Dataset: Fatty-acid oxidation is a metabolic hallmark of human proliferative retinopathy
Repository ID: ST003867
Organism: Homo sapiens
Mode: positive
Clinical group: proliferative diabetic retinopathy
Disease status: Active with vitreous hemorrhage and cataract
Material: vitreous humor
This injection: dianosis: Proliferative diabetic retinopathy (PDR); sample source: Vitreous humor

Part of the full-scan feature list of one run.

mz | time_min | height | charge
146.117 | 8.31 | 1.6e5 | -
174.149 | 8.31 | 1.3e5 | -
125.090 | 8.32 | 3.3e5 | -
208.097 | 8.35 | 1.4e5 | -
171.149 | 8.35 | 1.8e6 | -
176.041 | 8.35 | 6.7e5 | -
83.060 | 8.35 | 5.9e5 | -
132.074 | 8.35 | 3.0e5 | -
137.071 | 8.36 | 1.3e6 | 1
176.103 | 8.36 | 5.3e5 | -
276.181 | 8.36 | 1.6e5 | -
159.076 | 8.37 | 1.3e6 | -
176.041 | 8.37 | 1.1e6 | 1
192.014 | 8.37 | 2.4e5 | -
329.092 | 8.37 | 2.0e5 | -
90.055 | 8.38 | 1.4e6 | -
152.022 | 8.38 | 1.1e6 | 1
133.074 | 8.38 | 9.5e5 | -
114.066 | 8.38 | 9.1e5 | -
307.110 | 8.38 | 6.8e5 | 1
416.198 | 8.38 | 2.4e5 | -
438.180 | 8.38 | 2.4e5 | 1
205.086 | 8.38 | 1.3e5 | -
217.107 | 8.39 | 6.5e5 | -
263.146 | 8.39 | 6.3e5 | 1
155.056 | 8.39 | 1.7e5 | -
171.030 | 8.39 | 1.2e5 | -
248.164 | 8.40 | 4.1e5 | 1
351.136 | 8.40 | 1.6e5 | -
214.059 | 8.40 | 1.4e5 | -
184.986 | 8.41 | 1.6e6 | -
198.085 | 8.41 | 1.1e6 | 1
220.067 | 8.41 | 4.9e5 | -
236.041 | 8.41 | 1.5e5 | -
115.087 | 8.41 | 1.2e5 | -
105.104 | 8.42 | 5.8e5 | -
113.071 | 8.42 | 1.8e5 | -
243.183 | 8.42 | 1.6e5 | -
103.593 | 8.42 | 1.2e5 | -
286.128 | 8.42 | 4.1e5 | 1
291.166 | 8.42 | 1.5e5 | -
313.148 | 8.43 | 2.0e5 | -
263.197 | 8.44 | 1.9e5 | -
217.107 | 8.45 | 7.6e5 | -
143.959 | 8.46 | 1.1e6 | -
276.144 | 8.46 | 9.3e5 | 1
189.123 | 8.46 | 2.2e5 | -
216.063 | 8.46 | 1.3e5 | -
140.996 | 8.47 | 9.7e5 | -
116.107 | 8.47 | 3.1e5 | -
247.093 | 8.48 | 2.0e5 | -
175.108 | 8.49 | 7.5e5 | 1
357.142 | 8.49 | 5.9e5 | 1
160.327 | 8.49 | 2.8e5 | -
159.868 | 8.49 | 1.8e5 | -
319.186 | 8.49 | 1.5e5 | -
140.962 | 8.50 | 6.0e5 | -
125.972 | 8.50 | 2.1e5 | -
187.984 | 8.50 | 1.2e5 | -
114.066 | 8.51 | 3.8e5 | -
168.113 | 8.51 | 3.5e5 | 1
181.014 | 8.52 | 1.8e5 | -
306.895 | 8.52 | 1.7e5 | -
276.119 | 8.53 | 2.2e5 | 1
181.988 | 8.54 | 6.6e5 | -
125.972 | 8.54 | 2.7e5 | -
114.956 | 8.54 | 2.2e5 | -
140.996 | 8.55 | 1.8e6 | 1
118.065 | 8.55 | 7.3e5 | 1
161.969 | 8.55 | 5.5e5 | 1
188.978 | 8.55 | 2.9e5 | -
171.149 | 8.55 | 1.8e6 | -
161.038 | 8.55 | 1.5e6 | 1
100.076 | 8.55 | 4.5e5 | -
226.012 | 8.55 | 4.1e5 | -
118.086 | 8.55 | 3.3e5 | -
114.066 | 8.55 | 3.2e5 | -
112.018 | 8.55 | 2.0e5 | -
115.964 | 8.55 | 2.0e5 | -
141.000 | 8.56 | 8.9e5 | -
111.020 | 8.56 | 5.3e5 | -
104.071 | 8.56 | 3.0e5 | -
99.512 | 8.56 | 2.2e5 | -
182.022 | 8.56 | 1.7e5 | -
228.007 | 8.56 | 1.6e5 | -
147.952 | 8.56 | 1.2e5 | -
264.119 | 8.57 | 3.4e5 | 1
163.965 | 8.57 | 2.2e5 | -
149.023 | 8.58 | 7.6e5 | -
228.196 | 8.58 | 2.0e5 | -
116.972 | 8.58 | 1.5e5 | -
151.035 | 8.59 | 1.8e6 | -
110.009 | 8.60 | 1.7e6 | -
104.071 | 8.60 | 1.2e6 | 1
128.019 | 8.60 | 1.1e6 | -
114.091 | 8.61 | 7.9e5 | -
266.152 | 8.61 | 1.2e5 | -
94.544 | 8.62 | 1.7e5 | -
192.062 | 8.62 | 1.7e6 | -
169.046 | 8.62 | 1.5e6 | -
144.982 | 8.62 | 1.1e6 | -
130.017 | 8.62 | 1.1e6 | -
206.140 | 8.62 | 5.2e5 | -
110.010 | 8.63 | 3.1e5 | -
298.966 | 8.63 | 2.5e5 | -
259.935 | 8.63 | 1.5e5 | -
275.950 | 8.63 | 1.1e5 | -
129.066 | 8.64 | 7.5e5 | -
151.032 | 8.64 | 5.6e5 | -
307.122 | 8.64 | 4.0e5 | 1
100.112 | 8.64 | 1.6e5 | -
151.028 | 8.64 | 1.2e5 | -
151.041 | 8.64 | 1.1e5 | -
94.545 | 8.65 | 8.5e5 | -
124.041 | 8.65 | 6.0e5 | -
291.976 | 8.65 | 5.4e5 | 1
83.037 | 8.65 | 4.2e5 | -
257.939 | 8.65 | 3.3e5 | -
73.532 | 8.65 | 2.6e5 | -
83.039 | 8.65 | 2.5e5 | -
277.073 | 8.65 | 1.9e5 | -
378.996 | 8.65 | 1.7e5 | 1
425.952 | 8.65 | 1.6e5 | 1
170.049 | 8.65 | 1.5e5 | -
155.030 | 8.65 | 1.4e5 | -
245.995 | 8.65 | 1.1e5 | -
243.000 | 8.66 | 1.6e6 | 1
224.990 | 8.66 | 8.7e5 | 1
83.536 | 8.66 | 7.1e5 | -
286.958 | 8.66 | 5.0e5 | 1
268.948 | 8.66 | 4.4e5 | -
255.091 | 8.66 | 4.2e5 | 1
268.960 | 8.66 | 3.9e5 | 1
355.980 | 8.66 | 3.5e5 | -
268.013 | 8.66 | 3.3e5 | -
311.972 | 8.66 | 2.7e5 | 1
240.953 | 8.66 | 2.3e5 | -
310.975 | 8.66 | 2.3e5 | -
269.949 | 8.66 | 2.2e5 | -
270.945 | 8.66 | 2.1e5 | 1
327.985 | 8.66 | 2.0e5 | 1
91.542 | 8.66 | 1.9e5 | -
151.246 | 8.66 | 1.8e5 | -
269.011 | 8.66 | 1.8e5 | -
400.939 | 8.66 | 1.8e5 | -
323.091 | 8.66 | 1.7e5 | -
356.981 | 8.66 | 1.6e5 | -
424.956 | 8.66 | 1.4e5 | -
281.980 | 8.66 | 1.4e5 | -
95.044 | 8.67 | 1.1e6 | -
309.974 | 8.67 | 6.2e5 | -
94.547 | 8.67 | 5.6e5 | -
337.969 | 8.67 | 4.2e5 | 1
146.030 | 8.67 | 4.0e5 | -
100.024 | 8.67 | 3.8e5 | -
141.051 | 8.67 | 3.8e5 | 1
164.067 | 8.67 | 3.7e5 | 1
423.955 | 8.67 | 3.1e5 | -
200.973 | 8.67 | 3.0e5 | 1
218.984 | 8.67 | 2.9e5 | -
73.532 | 8.67 | 2.4e5 | -
165.051 | 8.67 | 1.6e5 | -
250.950 | 8.67 | 1.5e5 | -
314.953 | 8.67 | 1.4e5 | -
357.977 | 8.67 | 1.4e5 | -
332.964 | 8.67 | 1.3e5 | -
150.825 | 8.67 | 1.2e5 | -
180.073 | 8.67 | 1.2e5 | -
83.037 | 8.68 | 6.2e5 | -
114.558 | 8.68 | 3.4e5 | -
193.063 | 8.68 | 3.1e5 | -
293.974 | 8.68 | 1.7e5 | -
182.962 | 8.68 | 1.7e5 | -
144.102 | 8.69 | 8.0e5 | 1
262.129 | 8.69 | 5.9e5 | 1
262.165 | 8.69 | 1.8e5 | -
197.041 | 8.69 | 1.6e5 | -
255.939 | 8.69 | 1.2e5 | -
163.123 | 8.69 | 5.7e5 | 1
166.086 | 8.69 | 4.0e5 | -
83.060 | 8.70 | 7.9e5 | 1
245.161 | 8.71 | 8.0e5 | 1
141.000 | 8.72 | 9.1e5 | 1
84.081 | 8.72 | 6.1e5 | -
146.092 | 8.73 | 1.1e6 | 1
166.053 | 8.73 | 1.6e5 | -
152.068 | 8.73 | 1.5e5 | -
84.960 | 8.74 | 4.0e5 | -
203.139 | 8.74 | 2.2e5 | -
260.149 | 8.75 | 3.7e5 | 1
171.149 | 8.76 | 1.8e6 | -
102.034 | 8.76 | 5.6e5 | -
90.526 | 8.77 | 1.0e6 | -
239.967 | 8.77 | 6.2e5 | 1
166.086 | 8.77 | 4.0e5 | -
257.977 | 8.77 | 3.4e5 | -
216.951 | 8.77 | 1.9e5 | -
198.940 | 8.77 | 1.6e5 | -
280.993 | 8.78 | 3.7e5 | 1
330.170 | 8.78 | 2.8e5 | 2
